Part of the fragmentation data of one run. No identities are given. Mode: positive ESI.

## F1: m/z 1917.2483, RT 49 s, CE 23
(193.157 82)
(233.200 86)
(262.561 92)
(316.053 98)
(471.324 82)
(479.556 100)
(616.188 92)

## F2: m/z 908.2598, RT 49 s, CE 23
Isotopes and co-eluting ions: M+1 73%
(97.065 52)
(123.909 46)
(131.932 43)
(178.795 48)
(187.177 54)
(202.066 100)
(383.282 51)
(432.529 57)
(437.410 58)
(474.985 53)
(476.190 50)
(823.844 59)

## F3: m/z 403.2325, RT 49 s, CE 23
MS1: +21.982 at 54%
(88.978 100)
(100.091 68)
(154.165 78)
(296.362 86)
(326.931 89)
(354.283 75)
(398.080 97)

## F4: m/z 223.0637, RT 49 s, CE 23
(154.015 18)
(155.044 17)
(160.927 16)
(223.064 100)

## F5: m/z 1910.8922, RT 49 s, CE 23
(153.340 92)
(162.295 80)
(169.125 78)
(176.545 75)
(178.849 82)
(183.248 88)
(198.240 83)
(216.150 94)
(246.991 85)
(424.724 98)
(1304.240 100)

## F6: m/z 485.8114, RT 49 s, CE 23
(71.088 95)
(111.849 99)
(271.888 99)
(396.129 100)

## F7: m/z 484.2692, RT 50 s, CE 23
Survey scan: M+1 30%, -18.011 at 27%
(118.096 31)
(133.877 34)
(149.957 32)
(285.915 36)
(366.723 36)
(469.409 40)
(484.274 100)

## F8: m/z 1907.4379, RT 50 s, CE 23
(164.394 84)
(179.300 86)
(216.800 79)
(272.603 72)
(374.337 77)
(537.034 80)
(694.871 78)
(825.109 80)
(832.276 76)
(1256.449 90)
(1325.272 75)
(1449.970 100)
(1463.467 88)
(1541.604 94)

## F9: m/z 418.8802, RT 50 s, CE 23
(55.953 100)
(70.008 95)
(73.019 86)
(132.178 84)
(252.221 92)
(283.707 91)
(346.109 95)
(366.762 83)
(392.674 99)

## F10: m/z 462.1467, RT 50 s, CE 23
(98.408 99)
(101.931 98)
(124.589 92)
(318.533 100)

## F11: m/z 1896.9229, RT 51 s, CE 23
(205.719 76)
(270.115 70)
(284.851 81)
(303.246 62)
(1282.322 99)
(1451.864 100)

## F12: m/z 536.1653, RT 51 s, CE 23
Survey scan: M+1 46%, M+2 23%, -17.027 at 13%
(60.023 19)
(64.977 21)
(93.925 19)
(189.242 17)
(229.996 18)
(281.051 22)
(299.061 100)
(348.191 19)
(415.036 41)
(416.913 20)
(503.105 25)

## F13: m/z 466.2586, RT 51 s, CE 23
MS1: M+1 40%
(186.916 82)
(325.138 100)
(327.042 90)
(391.261 93)
(453.911 99)

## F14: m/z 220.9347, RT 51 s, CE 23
(62.906 21)
(90.977 100)
(214.820 21)

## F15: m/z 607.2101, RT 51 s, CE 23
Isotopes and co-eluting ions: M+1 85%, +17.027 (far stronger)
(73.080 81)
(137.155 84)
(281.895 100)
(285.305 86)
(344.093 92)
(375.264 76)
(433.362 87)
(441.074 85)
(519.428 87)

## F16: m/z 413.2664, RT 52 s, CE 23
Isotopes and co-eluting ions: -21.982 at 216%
(64.884 21)
(75.035 26)
(101.869 19)
(269.161 24)
(413.267 100)

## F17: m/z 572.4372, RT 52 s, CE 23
(76.390 77)
(78.825 84)
(96.060 76)
(100.203 87)
(109.742 77)
(245.549 93)
(565.276 100)

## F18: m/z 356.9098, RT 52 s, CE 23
(190.818 17)
(203.086 100)
(245.960 18)
(328.820 15)

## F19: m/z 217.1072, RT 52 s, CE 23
(73.047 19)
(83.890 23)
(155.070 23)
(203.085 100)
(217.109 90)

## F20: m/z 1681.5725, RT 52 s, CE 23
(215.506 77)
(273.066 95)
(273.894 79)
(336.752 96)
(381.030 83)
(509.925 92)
(718.453 86)
(814.284 95)
(1082.041 93)
(1211.512 88)
(1385.737 100)

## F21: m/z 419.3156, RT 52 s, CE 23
(56.075 49)
(59.048 46)
(75.040 53)
(95.934 51)
(106.914 47)
(185.098 48)
(202.066 100)
(209.937 51)
(216.970 56)
(334.747 59)

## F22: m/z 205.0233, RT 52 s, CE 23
(47.004 10)
(66.082 9)
(78.112 10)
(81.880 9)
(88.978 12)
(124.060 8)
(130.165 9)
(188.066 9)
(203.085 54)
(203.255 9)
(205.023 100)

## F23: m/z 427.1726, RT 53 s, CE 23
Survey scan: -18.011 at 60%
(56.899 15)
(64.735 14)
(81.362 17)
(112.172 16)
(116.677 20)
(167.758 17)
(395.935 17)
(427.172 100)

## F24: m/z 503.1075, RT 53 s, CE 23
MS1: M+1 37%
(131.886 26)
(142.118 26)
(167.055 39)
(281.051 35)
(299.062 77)
(379.193 26)
(415.036 100)

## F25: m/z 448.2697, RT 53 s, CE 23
(104.083 63)
(119.053 74)
(186.178 77)
(201.012 70)
(242.882 73)
(296.779 73)
(339.289 100)
(377.337 67)

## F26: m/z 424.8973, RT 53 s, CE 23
(84.043 90)
(102.948 100)
(115.041 83)
(164.067 90)
(213.829 86)
(247.720 90)
(358.285 93)
(371.959 90)
(402.810 86)

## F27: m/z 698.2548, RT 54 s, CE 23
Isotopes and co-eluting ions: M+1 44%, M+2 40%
(221.085 61)
(239.094 77)
(295.104 87)
(299.060 45)
(369.122 100)
(696.265 48)

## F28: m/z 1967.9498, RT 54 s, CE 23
(208.215 80)
(349.645 84)
(371.846 89)
(710.619 81)
(879.191 91)
(1534.206 83)
(1964.828 100)

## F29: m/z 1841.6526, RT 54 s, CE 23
(153.972 73)
(172.857 97)
(181.618 82)
(256.823 85)
(318.687 76)
(358.309 100)
(391.478 83)
(490.314 83)
(1076.451 99)
(1214.775 85)
(1325.820 89)
(1467.343 83)
(1807.952 85)

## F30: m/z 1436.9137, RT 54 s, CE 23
(179.174 73)
(202.089 100)
(455.813 55)
(519.862 50)

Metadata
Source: Homo sapiens
Instrument: Thermo Orbitrap Exploris 240
Preparation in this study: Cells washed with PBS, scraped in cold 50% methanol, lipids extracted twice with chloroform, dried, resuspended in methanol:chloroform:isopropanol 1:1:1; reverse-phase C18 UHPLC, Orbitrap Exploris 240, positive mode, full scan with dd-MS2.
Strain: HFF-hTERT fibroblasts
Material: cultured fibroblast cells
Time: 24 hours post infection
Treatment: HCMV infection (TB40/E-GFP)
Dataset: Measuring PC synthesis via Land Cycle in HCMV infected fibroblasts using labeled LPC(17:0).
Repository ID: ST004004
